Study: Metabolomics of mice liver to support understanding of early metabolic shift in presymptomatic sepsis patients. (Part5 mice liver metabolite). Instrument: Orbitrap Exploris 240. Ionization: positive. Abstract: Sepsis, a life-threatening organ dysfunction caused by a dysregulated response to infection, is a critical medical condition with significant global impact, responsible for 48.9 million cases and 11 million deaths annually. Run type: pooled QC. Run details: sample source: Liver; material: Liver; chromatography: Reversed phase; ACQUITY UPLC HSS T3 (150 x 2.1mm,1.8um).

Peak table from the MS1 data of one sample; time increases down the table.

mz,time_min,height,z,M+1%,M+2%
750.851,7.16,7.8e5,-,-,-
764.856,7.16,7.8e5,-,-,-
750.184,7.16,7.0e5,-,-,-
675.266,7.16,6.6e5,-,-,-
844.206,7.16,6.5e5,-,-,-
844.080,7.16,6.3e5,-,-,-
577.367,7.16,5.9e5,-,-,-
688.371,7.16,5.7e5,-,-,-
69.045,7.16,5.6e5,-,-,-
843.956,7.16,5.3e5,2,100,-
844.331,7.16,5.1e5,-,-,-
765.081,7.16,4.4e5,-,-,-
764.634,7.16,4.3e5,3,137,-
688.271,7.16,4.2e5,2,80,-
688.573,7.16,3.9e5,-,-,-
805.931,7.16,3.7e5,-,-,-
107.085,7.16,3.6e5,-,-,-
866.142,7.16,3.6e5,-,-,-
223.130,7.16,3.1e5,-,-,-
860.081,7.16,2.7e5,-,-,-
169.122,7.16,2.7e5,-,-,-
173.117,7.16,2.6e5,-,-,-
844.581,7.16,2.3e5,-,-,-
698.147,7.16,1.9e5,-,-,-
675.767,7.17,1.0e6,-,-,-
716.833,7.17,8.9e5,-,-,-
688.889,7.17,7.6e5,-,-,-
716.721,7.17,7.1e5,3,89,-
716.611,7.17,6.3e5,3,128,-
227.175,7.17,5.9e5,-,-,-
378.239,7.17,5.5e5,-,-,-
865.807,7.17,5.2e5,-,-,-
777.419,7.17,5.1e5,-,-,-
688.672,7.17,4.1e5,-,-,-
88.076,7.17,3.8e5,-,-,-
777.532,7.17,3.7e5,-,-,-
806.058,7.17,3.5e5,-,-,-
752.074,7.17,3.3e5,-,-,-
645.250,7.17,3.2e5,-,-,-
697.896,7.17,3.1e5,-,-,-
702.381,7.17,2.8e5,-,-,-
767.411,7.17,2.8e5,-,-,-
699.879,7.17,2.4e5,-,-,-
815.452,7.17,2.4e5,-,-,-
168.138,7.17,2.0e5,-,-,-
81.070,7.17,1.8e5,-,-,-
685.826,7.19,1.4e6,-,-,-
799.293,7.19,1.4e6,-,-,-
800.296,7.19,1.2e6,-,-,-
811.466,7.19,1.0e6,3,82,-
811.300,7.19,8.6e5,3,141,-
959.952,7.19,8.3e5,-,-,-
733.062,7.19,7.9e5,-,-,-
733.173,7.19,6.9e5,-,-,-
695.830,7.19,6.6e5,-,-,-
973.761,7.19,6.1e5,-,-,-
958.950,7.19,6.1e5,-,-,-
685.253,7.19,5.3e5,-,-,-
599.381,7.19,4.6e5,-,-,-
973.558,7.19,4.3e5,-,-,-
811.133,7.19,4.1e5,1,65,-
645.050,7.19,3.4e5,-,-,-
702.493,7.19,3.0e5,3,95,-
782.785,7.19,3.0e5,-,-,-
732.840,7.19,2.7e5,-,-,-
808.949,7.19,2.5e5,-,-,-
314.850,7.19,1.4e5,-,-,-
672.784,7.20,1.4e6,-,-,-
685.969,7.20,9.4e5,-,-,-
696.390,7.20,9.4e5,2,81,-
672.182,7.20,9.1e5,1,40,-
698.745,7.20,8.1e5,3,67,-
560.487,7.20,7.1e5,-,-,-
672.985,7.20,6.3e5,-,-,-
711.089,7.20,5.9e5,-,-,-
560.654,7.20,5.6e5,-,-,-
777.308,7.20,5.3e5,-,-,-
732.950,7.20,5.3e5,3,133,-
659.856,7.20,5.0e5,-,-,-
806.439,7.20,4.9e5,-,-,-
756.418,7.20,4.9e5,3,122,-
710.987,7.20,4.6e5,-,-,-
806.185,7.20,4.5e5,2,71,-
733.396,7.20,4.2e5,-,-,-
621.393,7.20,3.7e5,-,-,-
782.618,7.20,3.6e5,3,101,-
806.312,7.20,3.6e5,-,-,-
790.431,7.20,3.6e5,-,-,-
711.290,7.20,3.5e5,-,-,-
560.822,7.20,3.0e5,-,-,-
803.123,7.20,3.0e5,3,116,-
899.471,7.20,2.4e5,-,-,-
839.979,7.21,1.0e6,1,64,-
686.791,7.21,8.0e5,-,-,-
588.830,7.21,5.8e5,-,-,-
711.189,7.21,5.6e5,-,-,-
790.097,7.21,5.1e5,-,-,-
686.992,7.21,4.8e5,-,-,-
687.192,7.21,4.2e5,-,-,-
686.391,7.21,3.9e5,-,-,-
